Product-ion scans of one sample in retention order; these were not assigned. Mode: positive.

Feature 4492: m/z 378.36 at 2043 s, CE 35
116.81 : 0.028, 139.24 : 0.027
144.94 : 0.025, 192.99 : 0.026
216.88 : 0.038, 289.06 : 0.043
307.31 : 0.030, 333.11 : 1.000
334.42 : 0.035, 336.98 : 0.052
360.09 : 0.089, 361.00 : 0.171
365.68 : 0.026, 378.70 : 0.022

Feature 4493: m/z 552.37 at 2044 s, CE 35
233.02 : 0.437, 257.28 : 0.469
372.33 : 0.665, 457.48 : 0.680
469.36 : 0.605, 478.13 : 0.383
489.23 : 0.819, 505.84 : 1.000
507.87 : 0.664, 508.67 : 0.545
511.63 : 0.671, 513.26 : 0.536
534.49 : 0.950, 539.34 : 0.504

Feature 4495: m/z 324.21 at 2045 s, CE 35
212.01 : 0.036, 268.12 : 1.000

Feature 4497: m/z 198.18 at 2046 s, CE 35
68.92 : 0.483, 78.91 : 0.268
80.87 : 0.467, 82.88 : 1.000
92.94 : 0.340, 94.99 : 0.406
96.96 : 0.735, 99.90 : 0.401
106.88 : 0.420, 110.89 : 0.348
114.00 : 0.240, 120.98 : 0.466
124.96 : 0.233, 180.08 : 0.293

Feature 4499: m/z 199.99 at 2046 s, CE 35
97.91 : 0.033, 158.82 : 1.000
176.78 : 0.024, 181.85 : 0.077

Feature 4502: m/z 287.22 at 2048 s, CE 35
140.74 : 0.092, 175.01 : 0.091
199.22 : 0.226, 222.93 : 0.107
224.88 : 0.148, 227.15 : 0.084
228.13 : 0.078, 229.14 : 0.110
231.07 : 0.089, 241.15 : 0.170
244.21 : 0.078, 245.91 : 0.294
259.19 : 0.171, 269.19 : 1.000

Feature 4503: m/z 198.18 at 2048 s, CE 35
68.80 : 0.465, 80.84 : 0.509
82.92 : 1.000, 85.82 : 0.213
92.94 : 0.474, 94.86 : 0.411
96.95 : 0.979, 99.98 : 0.360
106.98 : 0.407, 110.97 : 0.302
113.94 : 0.326, 120.87 : 0.623
135.04 : 0.190, 180.12 : 0.308

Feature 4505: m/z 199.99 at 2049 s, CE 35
95.84 : 0.022, 97.02 : 0.021
97.85 : 0.021, 121.92 : 0.024
158.89 : 1.000, 164.07 : 0.029
176.65 : 0.026, 182.02 : 0.044

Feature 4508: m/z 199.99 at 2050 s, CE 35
82.86 : 0.024, 97.90 : 0.026
111.96 : 0.024, 158.24 : 0.047
158.88 : 1.000, 181.97 : 0.051

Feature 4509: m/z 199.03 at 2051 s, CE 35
68.86 : 0.399, 80.98 : 0.335
82.92 : 0.706, 96.85 : 0.886
100.00 : 0.379, 106.89 : 0.409
110.96 : 0.801, 113.92 : 0.313
121.01 : 0.449, 128.23 : 0.270
157.28 : 0.304, 157.95 : 1.000
163.05 : 0.283, 181.00 : 0.640

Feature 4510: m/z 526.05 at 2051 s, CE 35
203.07 : 0.284, 287.28 : 0.446
327.15 : 1.000, 351.03 : 0.281
367.34 : 0.777, 375.21 : 0.310
399.87 : 0.249, 446.73 : 0.760
468.57 : 0.822, 479.16 : 0.327
481.23 : 0.455, 502.63 : 0.558
508.03 : 0.271, 509.16 : 0.919

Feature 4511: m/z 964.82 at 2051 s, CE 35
638.31 : 0.338, 753.81 : 0.642
923.29 : 1.000, 949.46 : 0.547
964.47 : 0.536

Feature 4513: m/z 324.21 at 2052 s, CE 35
211.99 : 0.032, 213.01 : 0.022
268.09 : 0.340, 269.13 : 1.000
297.01 : 0.022, 307.16 : 0.032

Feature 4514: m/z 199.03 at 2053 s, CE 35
68.88 : 0.584, 80.75 : 0.338
82.91 : 1.000, 92.91 : 0.397
94.87 : 0.523, 96.89 : 0.824
106.92 : 0.657, 110.97 : 0.904
114.01 : 0.326, 120.99 : 0.505
128.06 : 0.369, 157.24 : 0.349
157.97 : 0.831, 181.02 : 0.495

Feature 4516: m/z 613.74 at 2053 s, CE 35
305.10 : 0.066, 306.35 : 0.336
307.31 : 1.000, 308.35 : 0.238
345.20 : 0.045, 353.03 : 0.094
415.24 : 0.254, 455.07 : 0.121
486.15 : 0.092, 500.37 : 0.128
516.65 : 0.076, 533.04 : 0.105
554.31 : 0.059, 605.60 : 0.100

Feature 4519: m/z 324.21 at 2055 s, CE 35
213.20 : 0.025, 268.11 : 0.354
269.08 : 1.000, 283.91 : 0.020
307.19 : 0.035

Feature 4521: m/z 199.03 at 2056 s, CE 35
68.92 : 0.550, 80.85 : 0.418
82.90 : 0.980, 83.96 : 0.293
93.01 : 0.542, 94.96 : 0.749
96.88 : 0.921, 99.96 : 0.480
107.00 : 0.674, 110.93 : 0.994
120.96 : 0.527, 157.29 : 0.316
157.94 : 1.000, 181.09 : 0.883

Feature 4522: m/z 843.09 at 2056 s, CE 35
292.23 : 0.125, 806.61 : 0.084
824.54 : 1.000, 825.20 : 0.725

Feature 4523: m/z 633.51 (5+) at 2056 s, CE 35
582.40 : 0.155, 594.05 : 0.170
598.00 : 0.236, 599.67 : 0.149
614.81 : 0.418, 623.18 : 0.271
624.97 : 0.151, 704.55 : 0.175
717.89 : 1.000, 720.50 : 0.313
741.93 : 0.293, 745.22 : 0.148
746.24 : 0.329, 746.96 : 0.295

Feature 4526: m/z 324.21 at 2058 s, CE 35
211.97 : 0.027, 213.09 : 0.023
268.08 : 0.249, 269.10 : 1.000
307.02 : 0.051, 308.37 : 0.021

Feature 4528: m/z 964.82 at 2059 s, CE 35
517.13 : 0.440, 683.85 : 1.000
806.81 : 0.278, 818.11 : 0.546
933.31 : 0.845, 941.83 : 0.403
947.55 : 0.498, 964.81 : 0.615

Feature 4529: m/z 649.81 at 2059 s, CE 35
209.29 : 0.532, 309.55 : 0.877
310.31 : 0.531, 351.29 : 0.888
383.79 : 0.783, 466.99 : 0.641
475.43 : 0.977, 503.22 : 0.696
525.28 : 0.478, 533.36 : 0.810
613.86 : 0.918, 630.84 : 0.806
631.64 : 0.962, 632.31 : 1.000

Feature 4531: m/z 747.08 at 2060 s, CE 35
311.11 : 0.094, 358.85 : 0.153
454.79 : 0.175, 544.10 : 0.105
626.66 : 0.230, 667.52 : 0.105
701.71 : 0.133, 703.60 : 0.240
705.47 : 1.000, 708.88 : 0.105
710.62 : 0.203, 731.54 : 0.122
739.89 : 0.134, 746.80 : 0.427

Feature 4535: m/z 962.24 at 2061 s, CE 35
807.53 : 0.684, 836.54 : 0.323
919.44 : 1.000, 920.07 : 0.706
961.98 : 0.375

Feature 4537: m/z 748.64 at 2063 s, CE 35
272.95 : 0.109, 313.13 : 0.298
575.63 : 0.255, 590.07 : 0.122
691.72 : 0.229, 703.04 : 0.135
704.69 : 0.135, 720.03 : 0.135
730.06 : 0.564, 731.36 : 1.000
748.99 : 0.636

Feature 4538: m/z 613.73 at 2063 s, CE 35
221.35 : 0.329, 245.03 : 0.170
307.22 : 1.000, 308.60 : 0.353
349.44 : 0.328, 455.35 : 0.265
483.56 : 0.214, 549.57 : 0.232
550.83 : 0.203, 563.14 : 0.384
568.10 : 0.230, 591.71 : 0.342
595.91 : 0.619, 603.99 : 0.414

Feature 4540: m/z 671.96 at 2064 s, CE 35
221.02 : 0.215, 308.89 : 0.148
353.55 : 0.272, 410.77 : 0.318
451.12 : 0.293, 455.18 : 0.681
473.63 : 0.349, 513.43 : 0.295
574.14 : 0.519, 577.80 : 1.000
612.07 : 0.418, 654.32 : 0.473
658.82 : 0.219

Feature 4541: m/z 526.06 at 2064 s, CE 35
177.02 : 0.456, 260.70 : 0.521
305.05 : 0.419, 309.03 : 0.499
327.15 : 0.573, 341.13 : 0.370
344.05 : 0.403, 367.33 : 0.500
385.14 : 0.769, 480.89 : 0.395
481.82 : 0.579, 492.23 : 0.621
508.93 : 1.000, 516.94 : 0.567

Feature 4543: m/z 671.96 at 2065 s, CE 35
265.12 : 0.440, 309.45 : 0.447
387.41 : 0.370, 455.18 : 0.544
513.23 : 0.761, 523.19 : 0.354
524.56 : 0.520, 544.92 : 0.584
619.39 : 0.977, 624.87 : 0.905
625.80 : 0.882, 630.87 : 0.749
653.42 : 0.927, 661.99 : 1.000

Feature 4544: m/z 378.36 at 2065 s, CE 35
193.00 : 0.043, 307.51 : 0.072
308.34 : 0.034, 320.32 : 0.023
333.03 : 1.000, 335.94 : 0.027
336.78 : 0.060, 347.24 : 0.022
349.99 : 0.029, 360.09 : 0.152
361.10 : 0.125

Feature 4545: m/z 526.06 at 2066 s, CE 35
177.13 : 0.227, 237.08 : 0.110
283.26 : 0.147, 327.25 : 0.325
328.33 : 0.161, 384.55 : 0.132
385.16 : 0.354, 400.54 : 0.306
437.33 : 0.190, 480.32 : 0.134
485.20 : 0.231, 490.20 : 0.151
507.87 : 1.000, 508.89 : 0.204

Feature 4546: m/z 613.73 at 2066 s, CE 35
237.23 : 0.093, 305.53 : 0.200
307.42 : 1.000, 308.43 : 0.256
309.35 : 0.180, 396.13 : 0.177
396.94 : 0.146, 415.29 : 0.159
555.89 : 0.122, 577.28 : 0.200
592.54 : 0.428, 595.28 : 0.145
596.16 : 0.186, 613.59 : 0.373

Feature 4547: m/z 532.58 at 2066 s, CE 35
174.98 : 0.049, 282.32 : 1.000
283.34 : 0.306, 294.33 : 0.062
399.22 : 0.051, 415.81 : 0.053
425.28 : 0.060, 457.19 : 0.047
487.26 : 0.065, 493.78 : 0.052
505.04 : 0.150, 515.21 : 0.072
519.00 : 0.048, 532.62 : 0.215

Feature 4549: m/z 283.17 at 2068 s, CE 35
88.92 : 0.582, 123.00 : 0.071
132.98 : 1.000, 177.01 : 0.782
195.01 : 0.281, 213.08 : 0.139
239.16 : 0.171, 241.09 : 0.235
241.86 : 0.135, 247.09 : 0.156
248.25 : 0.078, 255.29 : 0.069
265.15 : 0.818, 266.18 : 0.059

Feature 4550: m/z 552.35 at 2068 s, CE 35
450.12 : 0.164, 460.12 : 0.180
471.04 : 0.164, 496.47 : 0.158
506.03 : 1.000, 507.40 : 0.614
510.60 : 0.583, 511.20 : 0.201
525.78 : 0.164, 533.99 : 0.393
534.63 : 0.788, 535.30 : 0.821
549.23 : 0.326, 552.05 : 0.245

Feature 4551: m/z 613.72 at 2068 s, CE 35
179.14 : 0.287, 281.24 : 0.133
307.45 : 1.000, 308.37 : 0.180
349.52 : 0.288, 350.75 : 0.136
415.53 : 0.109, 454.90 : 0.253
569.19 : 0.155, 571.33 : 0.307
572.95 : 0.118, 575.84 : 0.183
595.52 : 0.464, 598.06 : 0.150

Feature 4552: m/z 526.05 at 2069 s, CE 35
176.68 : 0.191, 206.21 : 0.156
219.06 : 0.327, 221.19 : 0.178
225.00 : 0.150, 293.14 : 0.144
301.89 : 0.289, 341.16 : 0.259
384.99 : 0.319, 451.76 : 0.294
480.90 : 0.528, 489.64 : 0.292
507.85 : 0.709, 508.71 : 1.000

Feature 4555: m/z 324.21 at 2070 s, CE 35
212.10 : 0.033, 268.07 : 1.000

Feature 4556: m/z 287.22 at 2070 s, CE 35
104.83 : 0.092, 144.99 : 0.129
148.95 : 0.248, 163.06 : 0.115
176.94 : 0.171, 179.02 : 0.102
199.04 : 0.118, 213.20 : 0.090
215.00 : 0.119, 245.15 : 0.137
245.89 : 0.310, 259.29 : 0.221
269.22 : 1.000, 270.04 : 0.099

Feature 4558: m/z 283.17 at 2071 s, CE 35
88.92 : 0.530, 94.89 : 0.115
109.00 : 0.082, 132.91 : 1.000
170.92 : 0.108, 176.99 : 0.900
194.93 : 0.180, 213.03 : 0.168
221.03 : 0.090, 239.03 : 0.166
241.03 : 0.111, 241.80 : 0.100
247.16 : 0.198, 265.08 : 0.829

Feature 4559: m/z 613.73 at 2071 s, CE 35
304.14 : 0.249, 306.93 : 1.000
309.12 : 0.481, 415.45 : 0.340
455.23 : 0.900, 484.18 : 0.257
567.22 : 0.433, 568.60 : 0.187
576.54 : 0.288, 578.27 : 0.351
580.90 : 0.245, 595.46 : 0.216
596.95 : 0.318, 603.53 : 0.250

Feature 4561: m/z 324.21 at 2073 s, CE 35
212.00 : 0.029, 268.09 : 1.000

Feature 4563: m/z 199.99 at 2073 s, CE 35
158.79 : 1.000, 181.94 : 0.071

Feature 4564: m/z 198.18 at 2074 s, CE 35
68.82 : 0.527, 80.96 : 0.567
82.93 : 1.000, 85.90 : 0.278
92.94 : 0.378, 94.98 : 0.558
96.83 : 0.960, 99.96 : 0.304
106.87 : 0.582, 110.99 : 0.480
114.05 : 0.298, 121.00 : 0.509
127.98 : 0.372, 180.12 : 0.330

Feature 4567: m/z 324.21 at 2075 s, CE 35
212.05 : 0.030, 268.14 : 1.000

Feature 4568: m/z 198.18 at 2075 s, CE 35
68.96 : 0.415, 78.83 : 0.356
80.90 : 0.496, 82.93 : 0.982
92.89 : 0.640, 94.95 : 0.505
96.81 : 1.000, 99.92 : 0.262
106.95 : 0.532, 110.99 : 0.295
113.98 : 0.284, 120.99 : 0.408
127.97 : 0.276, 180.05 : 0.220

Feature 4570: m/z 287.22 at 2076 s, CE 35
109.00 : 0.130, 121.21 : 0.092
148.99 : 0.146, 163.02 : 0.190
199.08 : 0.324, 201.15 : 0.187
211.07 : 0.119, 224.98 : 0.212
227.17 : 0.094, 231.13 : 0.138
241.10 : 0.123, 245.95 : 0.193
269.18 : 1.000, 277.69 : 0.098

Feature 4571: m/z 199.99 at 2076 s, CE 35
158.90 : 1.000, 182.01 : 0.036

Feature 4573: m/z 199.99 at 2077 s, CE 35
158.78 : 1.000, 181.93 : 0.044

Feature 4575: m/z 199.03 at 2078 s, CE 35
68.86 : 0.361, 78.93 : 0.273
80.88 : 0.631, 82.91 : 0.740
94.90 : 0.307, 96.95 : 0.652
99.92 : 0.363, 107.02 : 0.214
110.93 : 0.795, 120.98 : 0.453
128.09 : 0.229, 157.99 : 1.000
163.00 : 0.337, 181.01 : 0.682

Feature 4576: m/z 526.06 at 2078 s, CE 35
177.00 : 0.347, 283.39 : 0.141
327.19 : 1.000, 350.77 : 0.186
353.10 : 0.145, 372.15 : 0.173
409.89 : 0.156, 428.62 : 0.147
452.29 : 0.229, 466.83 : 0.185
481.35 : 0.290, 484.98 : 0.230
507.15 : 0.395, 508.13 : 0.146

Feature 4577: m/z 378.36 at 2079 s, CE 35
139.99 : 0.021, 163.90 : 0.026
193.06 : 0.085, 297.12 : 0.058
308.36 : 0.022, 332.53 : 0.090
333.16 : 1.000, 347.27 : 0.023
355.40 : 0.044, 359.88 : 0.071
360.94 : 0.253

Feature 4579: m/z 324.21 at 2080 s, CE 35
213.00 : 0.021, 268.11 : 0.312
269.17 : 1.000, 306.96 : 0.051

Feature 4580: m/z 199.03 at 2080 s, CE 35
68.85 : 0.270, 80.80 : 0.484
82.91 : 0.658, 92.94 : 0.376
94.85 : 0.340, 96.93 : 0.723
99.99 : 0.278, 107.01 : 0.350
111.04 : 0.594, 121.03 : 0.457
157.34 : 0.440, 158.00 : 1.000
163.07 : 0.210, 180.88 : 0.456

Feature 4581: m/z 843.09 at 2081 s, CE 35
434.03 : 0.353, 561.71 : 1.000
807.00 : 0.705, 824.36 : 0.352
826.43 : 0.569, 842.95 : 0.318

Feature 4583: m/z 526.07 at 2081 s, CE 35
272.20 : 0.118, 309.06 : 0.361
327.17 : 0.539, 340.08 : 0.122
385.27 : 0.253, 458.24 : 0.115
462.20 : 0.103, 498.15 : 0.231
499.00 : 0.334, 500.07 : 0.228
505.08 : 0.174, 505.68 : 0.107
508.07 : 0.399, 508.99 : 1.000

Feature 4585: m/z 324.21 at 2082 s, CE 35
213.11 : 0.027, 268.16 : 0.296
269.11 : 1.000, 307.14 : 0.030
308.37 : 0.027

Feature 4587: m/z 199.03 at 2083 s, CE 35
68.85 : 0.328, 80.93 : 0.268
82.86 : 0.608, 85.93 : 0.170
92.97 : 0.181, 94.95 : 0.309
97.01 : 0.376, 99.96 : 0.180
106.90 : 0.279, 110.89 : 0.604
120.97 : 0.328, 157.93 : 1.000
163.05 : 0.189, 180.87 : 0.577

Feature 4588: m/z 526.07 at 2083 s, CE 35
204.94 : 0.484, 227.33 : 0.294
257.08 : 0.291, 309.11 : 1.000
327.22 : 0.432, 367.23 : 0.629
385.37 : 0.265, 437.56 : 0.232
463.40 : 0.323, 470.45 : 0.210
480.41 : 0.509, 507.80 : 0.525
508.97 : 0.278, 516.93 : 0.815

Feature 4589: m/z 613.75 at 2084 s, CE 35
176.74 : 0.502, 221.92 : 0.307
285.98 : 0.470, 306.34 : 0.602
307.41 : 1.000, 308.91 : 0.767
415.25 : 0.557, 455.20 : 0.609
515.03 : 0.314, 539.27 : 0.314
553.86 : 0.403, 567.35 : 0.937
569.68 : 0.960, 596.51 : 0.597

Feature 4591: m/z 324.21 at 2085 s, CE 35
212.05 : 0.021, 268.08 : 0.291
269.11 : 1.000, 307.04 : 0.058
308.50 : 0.027

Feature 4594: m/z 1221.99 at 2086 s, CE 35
543.08 : 0.058, 666.00 : 0.052
777.93 : 0.162, 865.90 : 0.086
878.02 : 0.364, 878.90 : 0.070
890.05 : 0.114, 977.91 : 0.147
979.16 : 0.097, 989.97 : 0.517
991.01 : 0.099, 1089.93 : 1.000
1090.95 : 0.298, 1221.86 : 0.717

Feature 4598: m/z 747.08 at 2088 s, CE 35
395.05 : 0.203, 430.37 : 0.142
445.43 : 0.164, 504.37 : 0.663
529.38 : 0.152, 588.35 : 0.154
677.46 : 0.202, 685.39 : 0.202
693.70 : 0.542, 698.92 : 0.685
701.04 : 0.235, 702.20 : 0.253
726.60 : 0.212, 728.66 : 1.000

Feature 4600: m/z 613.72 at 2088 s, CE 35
306.29 : 0.210, 307.41 : 1.000
318.35 : 0.221, 397.39 : 0.150
455.12 : 0.370, 456.25 : 0.148
510.94 : 0.120, 567.42 : 0.125
568.46 : 0.116, 577.20 : 0.136
593.46 : 0.711, 595.16 : 0.230
595.95 : 0.429, 613.53 : 0.173

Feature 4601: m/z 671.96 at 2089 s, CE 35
267.12 : 0.337, 315.21 : 0.510
322.99 : 0.189, 363.33 : 0.350
391.50 : 0.338, 415.53 : 0.444
452.55 : 0.499, 455.20 : 0.298
503.13 : 0.469, 600.02 : 0.296
609.40 : 0.528, 626.78 : 1.000
655.23 : 0.229, 657.24 : 0.649

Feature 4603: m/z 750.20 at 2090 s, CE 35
426.24 : 0.328, 596.08 : 0.623
633.34 : 0.558, 655.56 : 0.826
685.41 : 0.232, 703.63 : 0.460
706.04 : 0.550, 709.15 : 1.000
712.28 : 0.300, 714.13 : 0.277
731.80 : 0.355

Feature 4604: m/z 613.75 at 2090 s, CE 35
264.94 : 0.362, 305.38 : 0.367
306.29 : 1.000, 308.36 : 0.521
314.11 : 0.656, 349.36 : 0.252
355.26 : 0.208, 436.94 : 0.220
455.06 : 0.651, 495.13 : 0.262
558.64 : 0.229, 566.81 : 0.349
572.65 : 0.295, 595.33 : 0.813

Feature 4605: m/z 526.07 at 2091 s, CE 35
177.07 : 0.066, 242.26 : 0.113
322.92 : 0.164, 327.10 : 0.377
366.99 : 1.000, 385.26 : 0.151
413.58 : 0.137, 426.27 : 0.060
444.05 : 0.069, 446.56 : 0.162
480.45 : 0.219, 481.32 : 0.158
503.85 : 0.066, 509.07 : 0.238

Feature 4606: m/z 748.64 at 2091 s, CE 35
285.04 : 0.109, 327.26 : 0.184
354.60 : 0.184, 435.38 : 0.321
699.50 : 0.343, 726.10 : 0.874
729.69 : 1.000, 730.58 : 0.788
731.54 : 0.199, 748.57 : 0.487

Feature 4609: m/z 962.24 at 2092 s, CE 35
844.82 : 0.470, 852.18 : 0.562
871.49 : 0.268, 897.67 : 1.000
906.58 : 0.494, 916.13 : 0.122
960.40 : 0.175

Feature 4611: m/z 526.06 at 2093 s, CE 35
177.11 : 0.654, 265.17 : 0.957
283.10 : 0.713, 322.98 : 0.974
326.94 : 0.680, 341.14 : 0.508
367.05 : 0.964, 440.97 : 0.498
447.45 : 0.535, 480.61 : 1.000
481.26 : 0.503, 484.45 : 0.716
502.98 : 0.935, 508.63 : 0.697

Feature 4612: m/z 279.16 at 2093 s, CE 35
112.84 : 0.048, 137.24 : 0.056
148.91 : 0.602, 166.90 : 1.000
190.99 : 0.066, 193.15 : 0.083
204.80 : 0.879, 233.23 : 0.206
237.02 : 0.098, 238.00 : 0.102
243.14 : 0.074, 249.23 : 0.049
251.15 : 0.076, 261.20 : 0.461

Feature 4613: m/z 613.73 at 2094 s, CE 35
177.33 : 0.370, 237.38 : 0.182
305.26 : 0.324, 307.35 : 1.000
308.42 : 0.153, 309.40 : 0.343
350.28 : 0.275, 394.06 : 0.143
455.18 : 0.231, 532.47 : 0.496
568.22 : 0.199, 595.31 : 0.696
596.13 : 0.642, 596.85 : 0.192

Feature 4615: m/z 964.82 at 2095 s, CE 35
467.65 : 0.997, 595.55 : 1.000
626.28 : 0.805, 788.67 : 0.701
929.93 : 0.505

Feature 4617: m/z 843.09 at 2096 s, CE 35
796.81 : 0.190, 814.42 : 0.192
820.32 : 0.246, 824.82 : 0.246
825.42 : 0.638, 834.44 : 1.000

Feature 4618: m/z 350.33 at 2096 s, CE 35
112.05 : 0.069, 165.11 : 0.106
209.05 : 0.072, 210.15 : 0.150
269.17 : 0.274, 287.11 : 0.277
290.58 : 0.106, 305.03 : 1.000
308.90 : 0.074, 322.87 : 0.107
330.02 : 0.103, 332.17 : 0.386
333.07 : 0.449, 340.84 : 0.087

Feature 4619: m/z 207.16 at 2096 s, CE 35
88.82 : 0.193, 106.91 : 0.039
132.98 : 0.463, 144.96 : 0.410
150.94 : 1.000, 161.05 : 0.043
164.98 : 0.029, 165.82 : 0.036
178.97 : 0.056, 186.14 : 0.021
189.08 : 0.139

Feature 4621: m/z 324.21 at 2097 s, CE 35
212.01 : 0.029, 268.07 : 1.000

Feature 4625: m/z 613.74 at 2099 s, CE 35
254.99 : 0.698, 307.26 : 0.747
308.72 : 0.771, 349.47 : 0.553
396.99 : 0.544, 415.42 : 0.644
455.24 : 0.394, 510.02 : 0.383
565.32 : 0.343, 567.83 : 1.000
577.88 : 0.580, 595.06 : 0.326
595.97 : 0.816, 604.71 : 0.870

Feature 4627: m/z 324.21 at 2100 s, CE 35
212.02 : 0.031, 268.12 : 1.000

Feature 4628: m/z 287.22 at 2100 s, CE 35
144.98 : 0.125, 147.00 : 0.134
148.96 : 0.239, 159.00 : 0.154
189.04 : 0.238, 198.93 : 0.273
224.91 : 0.341, 231.17 : 0.149
244.03 : 0.225, 245.15 : 0.216
245.98 : 0.241, 259.15 : 0.155
269.20 : 1.000, 270.15 : 0.125

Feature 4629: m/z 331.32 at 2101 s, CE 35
117.01 : 0.363, 135.10 : 0.124
138.95 : 0.152, 141.14 : 0.350
192.52 : 0.102, 193.13 : 1.000
198.86 : 0.648, 207.01 : 0.107
256.30 : 0.096, 257.21 : 0.374
287.17 : 0.389, 305.78 : 0.125
314.97 : 0.847, 315.80 : 0.102

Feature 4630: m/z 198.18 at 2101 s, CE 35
68.84 : 0.449, 71.81 : 0.215
80.90 : 0.582, 82.87 : 1.000
92.86 : 0.350, 94.91 : 0.443
96.91 : 0.990, 99.92 : 0.243
106.98 : 0.607, 110.87 : 0.424
113.93 : 0.258, 120.96 : 0.685
128.06 : 0.350, 179.98 : 0.245

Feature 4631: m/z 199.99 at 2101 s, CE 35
82.96 : 0.031, 158.80 : 1.000
164.07 : 0.020, 181.96 : 0.053

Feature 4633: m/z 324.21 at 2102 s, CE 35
212.03 : 0.032, 268.10 : 1.000

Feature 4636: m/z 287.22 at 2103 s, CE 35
122.97 : 0.065, 149.07 : 0.118
163.06 : 0.106, 187.10 : 0.076
189.20 : 0.056, 199.07 : 0.120
222.83 : 0.068, 224.82 : 0.154
227.22 : 0.091, 231.00 : 0.061
240.99 : 0.068, 245.42 : 0.161
259.21 : 0.082, 269.18 : 1.000

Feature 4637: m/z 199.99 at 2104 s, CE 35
96.02 : 0.020, 107.96 : 0.024
158.90 : 1.000, 176.73 : 0.030
182.05 : 0.058

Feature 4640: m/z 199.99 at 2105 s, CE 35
97.07 : 0.022, 112.09 : 0.024
158.83 : 1.000, 181.93 : 0.093

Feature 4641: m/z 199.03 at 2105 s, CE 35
68.81 : 0.258, 80.90 : 0.317
82.97 : 0.316, 92.92 : 0.141
94.88 : 0.284, 96.88 : 0.341
99.93 : 0.151, 106.92 : 0.135
111.05 : 0.365, 113.83 : 0.124
120.97 : 0.299, 157.83 : 1.000
163.10 : 0.173, 181.07 : 0.294

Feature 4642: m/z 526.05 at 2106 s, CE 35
176.88 : 0.672, 283.44 : 0.963
285.51 : 0.356, 310.89 : 0.363
327.17 : 1.000, 385.37 : 0.503
416.23 : 0.403, 461.13 : 0.750
479.64 : 0.491, 480.49 : 0.386
481.24 : 0.712, 506.96 : 0.363
508.79 : 0.491, 509.71 : 0.398

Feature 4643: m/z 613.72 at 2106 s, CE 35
305.27 : 0.273, 306.37 : 0.325
307.30 : 1.000, 349.29 : 0.514
353.32 : 0.293, 397.22 : 0.313
415.11 : 0.266, 455.23 : 0.296
465.11 : 0.590, 484.01 : 0.234
513.63 : 0.358, 540.20 : 0.241
572.34 : 0.251, 577.34 : 0.790

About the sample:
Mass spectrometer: LTQ-FT (Thermo Fisher Scientific)
Sample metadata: blank injection
Data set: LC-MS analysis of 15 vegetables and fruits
